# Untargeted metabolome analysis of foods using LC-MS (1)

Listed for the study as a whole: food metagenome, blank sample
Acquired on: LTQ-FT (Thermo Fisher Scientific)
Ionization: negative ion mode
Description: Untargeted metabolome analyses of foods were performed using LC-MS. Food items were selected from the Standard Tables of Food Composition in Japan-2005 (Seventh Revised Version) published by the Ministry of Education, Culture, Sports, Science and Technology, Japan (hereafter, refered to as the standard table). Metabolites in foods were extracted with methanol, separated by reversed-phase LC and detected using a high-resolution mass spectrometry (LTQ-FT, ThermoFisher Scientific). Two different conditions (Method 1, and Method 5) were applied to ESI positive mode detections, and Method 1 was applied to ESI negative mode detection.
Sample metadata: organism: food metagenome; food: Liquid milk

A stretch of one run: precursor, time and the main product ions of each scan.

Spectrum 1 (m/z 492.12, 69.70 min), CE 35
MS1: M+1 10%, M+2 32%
445.353 = 114 / 446.318 = 57 / 454.208 = 516 / 455.444 = 391 / 456.224 = 999 / 457.306 = 41

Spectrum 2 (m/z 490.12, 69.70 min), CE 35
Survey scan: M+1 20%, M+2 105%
452.278 = 43 / 454.256 = 999

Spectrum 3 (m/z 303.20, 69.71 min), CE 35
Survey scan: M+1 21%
285.233 = 999 / 287.201 = 52

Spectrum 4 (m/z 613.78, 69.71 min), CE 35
363.870 = 92 / 425.273 = 101 / 433.652 = 208 / 435.889 = 54 / 445.248 = 72 / 483.363 = 68 / 497.682 = 82 / 517.137 = 40 / 524.707 = 54 / 536.994 = 46 / 540.683 = 203 / 553.432 = 72 / 567.306 = 307 / 568.264 = 131 / 569.369 = 185 / 576.244 = 179 / 578.788 = 106 / 586.057 = 77 / 587.154 = 45 / 595.212 = 999 / 596.385 = 129

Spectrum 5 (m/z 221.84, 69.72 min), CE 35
86.999 = 50 / 130.979 = 97 / 149.145 = 39 / 151.091 = 34 / 181.112 = 129 / 185.160 = 40 / 193.209 = 63 / 203.000 = 86 / 203.896 = 999 / 205.047 = 89 / 206.097 = 63

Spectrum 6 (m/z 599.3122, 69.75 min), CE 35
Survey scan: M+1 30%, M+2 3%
223.180 = 62 / 241.072 = 824 / 315.104 = 937 / 316.128 = 43 / 333.166 = 111 / 392.075 = 58 / 419.395 = 999 / 437.440 = 37 / 441.521 = 117 / 481.840 = 79 / 505.230 = 62 / 515.314 = 51 / 527.582 = 32 / 530.718 = 42 / 535.623 = 34 / 552.850 = 41 / 563.162 = 80 / 571.630 = 45 / 580.443 = 160 / 581.243 = 115

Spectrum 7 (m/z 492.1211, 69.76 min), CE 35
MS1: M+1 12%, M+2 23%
445.392 = 85 / 446.275 = 73 / 454.180 = 485 / 455.231 = 115 / 456.222 = 999

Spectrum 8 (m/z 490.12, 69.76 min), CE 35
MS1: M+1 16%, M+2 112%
452.377 = 31 / 454.205 = 999

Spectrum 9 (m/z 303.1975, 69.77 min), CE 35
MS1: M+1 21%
285.194 = 999

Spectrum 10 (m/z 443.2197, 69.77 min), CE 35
153.010 = 148 / 199.218 = 143 / 211.069 = 112 / 239.117 = 143 / 243.228 = 160 / 257.279 = 351 / 259.827 = 156 / 274.747 = 306 / 313.272 = 122 / 329.228 = 229 / 367.284 = 142 / 375.264 = 127 / 381.355 = 118 / 397.124 = 443 / 399.218 = 811 / 401.209 = 456 / 405.375 = 100 / 406.389 = 478 / 407.237 = 999 / 408.249 = 633 / 415.316 = 345 / 425.162 = 790

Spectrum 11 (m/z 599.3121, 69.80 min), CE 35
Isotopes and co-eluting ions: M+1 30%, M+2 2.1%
223.057 = 42 / 241.101 = 182 / 283.341 = 999 / 315.134 = 500 / 419.351 = 337 / 503.310 = 36 / 538.164 = 41 / 580.908 = 77

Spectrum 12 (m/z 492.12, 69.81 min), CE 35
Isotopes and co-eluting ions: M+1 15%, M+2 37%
445.499 = 99 / 446.317 = 38 / 454.226 = 709 / 455.661 = 475 / 456.354 = 999 / 457.222 = 35

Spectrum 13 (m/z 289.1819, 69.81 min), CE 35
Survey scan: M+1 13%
271.204 = 999

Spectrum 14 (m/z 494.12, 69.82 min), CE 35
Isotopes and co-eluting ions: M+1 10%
268.093 = 60 / 433.202 = 32 / 447.294 = 32 / 450.529 = 34 / 455.215 = 170 / 456.158 = 999 / 457.334 = 534 / 458.159 = 756 / 475.485 = 61 / 476.368 = 120

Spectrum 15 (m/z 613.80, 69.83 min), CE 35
284.050 = 186 / 341.867 = 339 / 362.197 = 382 / 431.287 = 565 / 433.271 = 224 / 484.882 = 231 / 493.413 = 231 / 511.388 = 174 / 533.145 = 235 / 545.222 = 201 / 551.463 = 417 / 553.203 = 999 / 559.216 = 459 / 562.514 = 578 / 567.257 = 271 / 570.195 = 224 / 577.150 = 444 / 578.085 = 650 / 586.840 = 724 / 593.599 = 212 / 596.656 = 255 / 599.230 = 208

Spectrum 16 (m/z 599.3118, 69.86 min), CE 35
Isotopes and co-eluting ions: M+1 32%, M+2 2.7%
223.059 = 108 / 241.101 = 523 / 283.336 = 999 / 315.197 = 397 / 347.285 = 30 / 419.298 = 774 / 438.182 = 56 / 553.135 = 58 / 555.812 = 54 / 571.762 = 39

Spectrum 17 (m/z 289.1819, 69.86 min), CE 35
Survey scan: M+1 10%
271.217 = 999

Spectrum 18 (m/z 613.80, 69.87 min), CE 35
210.143 = 311 / 452.186 = 932 / 456.092 = 329 / 482.988 = 467 / 487.141 = 273 / 507.405 = 466 / 518.846 = 407 / 522.542 = 217 / 523.329 = 846 / 530.242 = 363 / 530.957 = 430 / 541.089 = 999 / 551.787 = 928 / 563.484 = 371 / 565.374 = 848 / 568.281 = 649 / 569.378 = 749 / 570.135 = 351 / 574.856 = 695 / 577.214 = 716 / 584.121 = 276 / 595.819 = 923

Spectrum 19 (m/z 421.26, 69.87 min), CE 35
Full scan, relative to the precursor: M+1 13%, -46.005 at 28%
199.113 = 65 / 208.066 = 79 / 258.917 = 54 / 262.858 = 124 / 308.849 = 99 / 309.822 = 47 / 321.378 = 50 / 322.858 = 78 / 339.324 = 254 / 343.299 = 380 / 347.169 = 59 / 357.328 = 662 / 361.273 = 59 / 362.369 = 76 / 374.943 = 291 / 379.241 = 62 / 385.266 = 218 / 386.274 = 619 / 389.025 = 129 / 392.229 = 96 / 403.292 = 999 / 404.031 = 122

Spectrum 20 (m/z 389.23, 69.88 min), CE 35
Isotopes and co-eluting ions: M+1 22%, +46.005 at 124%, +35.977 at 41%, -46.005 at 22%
158.879 = 145 / 205.145 = 80 / 217.049 = 68 / 227.128 = 72 / 228.170 = 67 / 257.151 = 71 / 289.176 = 117 / 292.869 = 76 / 299.360 = 70 / 301.023 = 104 / 303.271 = 196 / 305.190 = 86 / 309.180 = 108 / 313.143 = 154 / 316.879 = 102 / 343.121 = 416 / 345.138 = 84 / 351.254 = 109 / 353.230 = 504 / 371.181 = 999 / 371.806 = 74 / 373.357 = 156

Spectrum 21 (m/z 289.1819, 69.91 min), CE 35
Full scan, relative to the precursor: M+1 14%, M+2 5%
271.198 = 999

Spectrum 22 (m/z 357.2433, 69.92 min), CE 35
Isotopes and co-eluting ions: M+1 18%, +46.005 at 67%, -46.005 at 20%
271.188 = 38 / 285.273 = 34 / 310.981 = 82 / 313.237 = 54 / 323.265 = 43 / 339.292 = 999

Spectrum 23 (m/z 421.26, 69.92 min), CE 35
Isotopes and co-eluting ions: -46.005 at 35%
151.172 = 92 / 200.812 = 90 / 258.918 = 185 / 273.280 = 175 / 287.262 = 99 / 293.874 = 182 / 295.266 = 84 / 336.896 = 89 / 352.986 = 384 / 360.985 = 432 / 365.239 = 108 / 373.089 = 187 / 375.115 = 285 / 376.207 = 160 / 377.028 = 173 / 384.068 = 556 / 385.134 = 534 / 386.167 = 999 / 393.265 = 79 / 394.120 = 79 / 398.351 = 179 / 403.279 = 605

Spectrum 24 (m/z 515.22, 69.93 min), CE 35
153.109 = 60 / 199.131 = 205 / 241.131 = 644 / 327.211 = 42 / 335.186 = 378 / 343.257 = 36 / 353.312 = 122 / 364.188 = 46 / 395.269 = 62 / 425.234 = 39 / 433.407 = 40 / 449.077 = 54 / 455.142 = 60 / 457.458 = 30 / 468.765 = 60 / 479.120 = 121 / 497.322 = 999 / 498.156 = 35 / 500.384 = 32 / 505.552 = 42

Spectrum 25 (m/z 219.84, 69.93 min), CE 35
150.122 = 99 / 163.066 = 126 / 172.879 = 119 / 174.076 = 59 / 176.007 = 360 / 177.058 = 250 / 183.020 = 309 / 183.880 = 261 / 189.214 = 51 / 190.145 = 239 / 191.138 = 999 / 192.087 = 573 / 202.834 = 718 / 204.809 = 504

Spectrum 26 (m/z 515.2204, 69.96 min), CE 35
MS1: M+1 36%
152.957 = 92 / 199.062 = 227 / 241.062 = 629 / 335.281 = 325 / 353.201 = 148 / 395.260 = 97 / 418.459 = 32 / 463.241 = 66 / 469.338 = 91 / 475.271 = 39 / 479.209 = 107 / 480.476 = 96 / 497.310 = 999

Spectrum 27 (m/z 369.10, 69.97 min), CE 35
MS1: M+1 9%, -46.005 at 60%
323.165 = 999 / 325.149 = 40 / 351.034 = 209

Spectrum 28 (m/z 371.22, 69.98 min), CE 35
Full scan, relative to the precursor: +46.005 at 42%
325.242 = 71 / 327.124 = 50 / 335.188 = 94 / 339.283 = 30 / 353.224 = 999

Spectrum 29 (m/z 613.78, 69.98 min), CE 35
318.273 = 187 / 371.721 = 127 / 414.450 = 246 / 422.518 = 137 / 467.792 = 344 / 477.240 = 545 / 503.220 = 473 / 508.321 = 329 / 517.421 = 410 / 521.329 = 361 / 540.345 = 357 / 542.218 = 381 / 544.950 = 206 / 546.034 = 453 / 559.656 = 489 / 567.083 = 999 / 575.347 = 234 / 576.761 = 531 / 577.470 = 195 / 578.118 = 226 / 596.022 = 115 / 598.055 = 285

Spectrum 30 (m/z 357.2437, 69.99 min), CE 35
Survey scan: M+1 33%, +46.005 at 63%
295.365 = 33 / 311.168 = 77 / 313.376 = 74 / 321.348 = 66 / 323.287 = 50 / 327.237 = 51 / 339.273 = 999 / 340.350 = 46 / 341.298 = 108

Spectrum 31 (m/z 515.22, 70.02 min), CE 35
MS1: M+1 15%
152.868 = 64 / 199.215 = 476 / 241.086 = 430 / 335.170 = 300 / 353.254 = 221 / 395.370 = 171 / 419.130 = 33 / 425.242 = 33 / 471.378 = 76 / 479.309 = 37 / 480.274 = 41 / 497.373 = 999

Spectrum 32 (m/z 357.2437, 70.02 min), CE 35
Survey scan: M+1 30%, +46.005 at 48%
311.226 = 35 / 313.362 = 43 / 323.265 = 60 / 339.297 = 999 / 341.335 = 155

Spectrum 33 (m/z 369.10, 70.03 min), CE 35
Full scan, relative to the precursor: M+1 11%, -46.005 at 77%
309.143 = 70 / 323.024 = 999 / 323.682 = 40 / 350.833 = 218 / 352.195 = 67

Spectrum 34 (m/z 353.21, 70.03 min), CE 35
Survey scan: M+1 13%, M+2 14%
306.966 = 32 / 317.050 = 34 / 335.250 = 999 / 337.331 = 146

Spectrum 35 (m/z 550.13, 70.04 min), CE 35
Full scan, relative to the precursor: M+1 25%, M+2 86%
201.855 = 240 / 219.910 = 937 / 314.196 = 32 / 316.210 = 38 / 363.744 = 84 / 446.801 = 33 / 454.302 = 846 / 460.032 = 66 / 506.430 = 41 / 511.892 = 163 / 514.089 = 999 / 514.926 = 38 / 520.595 = 64 / 531.302 = 30 / 532.186 = 86 / 534.824 = 33

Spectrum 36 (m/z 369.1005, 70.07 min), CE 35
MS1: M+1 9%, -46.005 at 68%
309.155 = 31 / 323.116 = 999 / 324.699 = 30 / 333.042 = 33 / 351.334 = 167

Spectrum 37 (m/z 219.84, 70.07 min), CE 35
124.990 = 48 / 145.905 = 163 / 149.947 = 93 / 161.106 = 135 / 172.983 = 682 / 173.911 = 86 / 175.072 = 999 / 176.150 = 395 / 179.911 = 150 / 183.097 = 120 / 185.045 = 259 / 187.029 = 105 / 189.149 = 112 / 190.938 = 105 / 202.906 = 439 / 205.041 = 263

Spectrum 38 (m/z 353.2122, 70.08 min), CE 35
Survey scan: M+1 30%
196.956 = 33 / 259.283 = 63 / 309.156 = 85 / 311.242 = 36 / 314.951 = 48 / 317.136 = 59 / 335.350 = 999 / 337.348 = 284

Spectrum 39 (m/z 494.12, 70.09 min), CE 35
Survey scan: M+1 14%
338.225 = 34 / 447.335 = 113 / 448.202 = 76 / 449.346 = 155 / 455.316 = 168 / 456.228 = 999 / 457.188 = 236 / 458.167 = 761 / 461.323 = 32 / 475.332 = 43 / 476.354 = 62

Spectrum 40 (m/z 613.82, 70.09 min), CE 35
245.283 = 333 / 378.079 = 194 / 399.462 = 540 / 401.073 = 215 / 413.478 = 328 / 444.876 = 493 / 453.991 = 374 / 480.917 = 418 / 500.680 = 303 / 524.703 = 460 / 525.657 = 344 / 529.924 = 689 / 535.251 = 295 / 563.242 = 307 / 567.385 = 901 / 568.640 = 340 / 569.471 = 279 / 575.293 = 460 / 577.329 = 355 / 582.592 = 264 / 594.898 = 371 / 596.074 = 999

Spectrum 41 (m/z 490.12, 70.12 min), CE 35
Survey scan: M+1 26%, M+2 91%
452.225 = 50 / 454.161 = 999

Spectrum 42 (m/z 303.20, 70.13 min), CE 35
285.211 = 999 / 287.228 = 33

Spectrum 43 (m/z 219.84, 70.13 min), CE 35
170.985 = 34 / 191.168 = 40 / 201.226 = 204 / 201.873 = 999 / 202.938 = 49 / 205.171 = 71

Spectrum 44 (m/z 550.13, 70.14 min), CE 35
166.883 = 65 / 201.957 = 103 / 219.888 = 646 / 270.060 = 48 / 279.706 = 145 / 316.209 = 60 / 330.113 = 52 / 383.249 = 38 / 405.192 = 74 / 430.307 = 31 / 437.226 = 41 / 444.366 = 44 / 454.327 = 999 / 460.156 = 113 / 512.106 = 142 / 514.114 = 835 / 515.173 = 61 / 522.794 = 81 / 533.403 = 57 / 541.164 = 70

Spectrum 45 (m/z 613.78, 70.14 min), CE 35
252.284 = 99 / 405.245 = 48 / 425.486 = 190 / 433.219 = 196 / 488.386 = 181 / 500.285 = 240 / 518.448 = 159 / 536.157 = 92 / 559.130 = 165 / 567.241 = 999 / 567.982 = 405 / 569.539 = 777 / 575.388 = 140 / 577.157 = 70 / 578.217 = 529 / 593.194 = 189 / 595.020 = 258 / 595.747 = 470

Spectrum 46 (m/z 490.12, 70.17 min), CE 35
452.021 = 39 / 454.212 = 999 / 472.230 = 50

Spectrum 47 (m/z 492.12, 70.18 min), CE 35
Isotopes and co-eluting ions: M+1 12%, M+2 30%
445.456 = 111 / 454.227 = 535 / 455.246 = 257 / 456.306 = 999 / 474.392 = 65

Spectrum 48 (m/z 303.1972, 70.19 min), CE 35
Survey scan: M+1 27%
285.208 = 999

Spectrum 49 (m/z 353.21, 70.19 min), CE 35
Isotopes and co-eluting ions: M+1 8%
259.164 = 103 / 312.003 = 31 / 317.311 = 44 / 335.330 = 999 / 337.339 = 154

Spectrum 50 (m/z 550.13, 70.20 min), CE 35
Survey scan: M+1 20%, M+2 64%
201.830 = 72 / 219.861 = 655 / 330.003 = 31 / 397.125 = 111 / 431.481 = 30 / 442.408 = 73 / 454.271 = 728 / 460.141 = 43 / 470.432 = 61 / 487.533 = 34 / 495.140 = 51 / 496.119 = 34 / 504.598 = 75 / 506.799 = 49 / 514.194 = 999 / 532.251 = 76 / 533.044 = 53 / 534.051 = 72 / 535.478 = 56

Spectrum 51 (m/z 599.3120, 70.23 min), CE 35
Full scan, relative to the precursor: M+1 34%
223.062 = 41 / 241.042 = 342 / 245.889 = 35 / 283.348 = 999 / 315.107 = 488 / 333.228 = 43 / 419.191 = 390 / 483.166 = 33 / 500.568 = 34 / 536.559 = 60 / 554.246 = 67 / 555.287 = 66 / 555.913 = 62 / 557.013 = 98

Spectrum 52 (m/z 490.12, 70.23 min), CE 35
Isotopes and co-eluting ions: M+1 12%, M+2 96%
454.199 = 999

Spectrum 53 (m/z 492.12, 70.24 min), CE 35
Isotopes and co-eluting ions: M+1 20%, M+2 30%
445.229 = 54 / 454.187 = 538 / 455.212 = 265 / 456.270 = 999 / 473.211 = 34

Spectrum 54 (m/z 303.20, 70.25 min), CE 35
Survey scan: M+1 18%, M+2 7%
285.192 = 999 / 287.250 = 32

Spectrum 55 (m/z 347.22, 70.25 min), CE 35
267.200 = 42 / 285.359 = 130 / 311.053 = 84 / 313.326 = 41 / 329.259 = 999

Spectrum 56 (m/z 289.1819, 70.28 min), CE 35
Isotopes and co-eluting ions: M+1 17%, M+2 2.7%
271.252 = 999

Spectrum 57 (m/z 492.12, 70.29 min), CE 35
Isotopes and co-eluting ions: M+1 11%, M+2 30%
445.362 = 47 / 454.330 = 443 / 455.267 = 300 / 456.254 = 999 / 457.300 = 55 / 473.766 = 35

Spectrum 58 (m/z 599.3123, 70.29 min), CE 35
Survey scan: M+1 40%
222.971 = 80 / 241.135 = 272 / 283.353 = 999 / 313.086 = 41 / 315.086 = 409 / 419.310 = 187 / 525.094 = 48 / 539.763 = 42 / 556.038 = 62 / 562.762 = 55 / 576.253 = 41 / 581.251 = 169 / 583.010 = 40

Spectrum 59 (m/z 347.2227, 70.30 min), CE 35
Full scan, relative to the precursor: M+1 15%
269.271 = 133 / 285.325 = 130 / 303.243 = 38 / 311.198 = 157 / 329.323 = 999

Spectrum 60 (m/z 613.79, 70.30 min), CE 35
243.862 = 226 / 277.125 = 76 / 281.955 = 115 / 298.212 = 104 / 315.102 = 251 / 370.949 = 81 / 417.466 = 86 / 421.780 = 155 / 432.718 = 100 / 433.352 = 651 / 453.034 = 97 / 499.029 = 115 / 505.240 = 114 / 539.665 = 131 / 553.208 = 81 / 565.918 = 120 / 568.164 = 118 / 568.967 = 147 / 572.791 = 287 / 577.892 = 424 / 592.521 = 97 / 595.067 = 999

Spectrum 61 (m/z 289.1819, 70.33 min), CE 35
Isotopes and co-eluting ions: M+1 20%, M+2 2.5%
271.200 = 999

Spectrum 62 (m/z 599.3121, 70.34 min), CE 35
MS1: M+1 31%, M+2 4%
240.950 = 440 / 267.331 = 45 / 284.261 = 93 / 315.209 = 999 / 386.793 = 37 / 414.746 = 49 / 419.243 = 959 / 455.961 = 129 / 468.974 = 71 / 515.572 = 39 / 527.665 = 282 / 532.067 = 67 / 537.729 = 35 / 541.564 = 69 / 552.015 = 101 / 553.352 = 47 / 562.273 = 61 / 563.083 = 249 / 564.191 = 92 / 579.203 = 305 / 580.676 = 186 / 581.625 = 158

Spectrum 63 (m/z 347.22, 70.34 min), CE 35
269.240 = 103 / 311.277 = 113 / 329.201 = 999
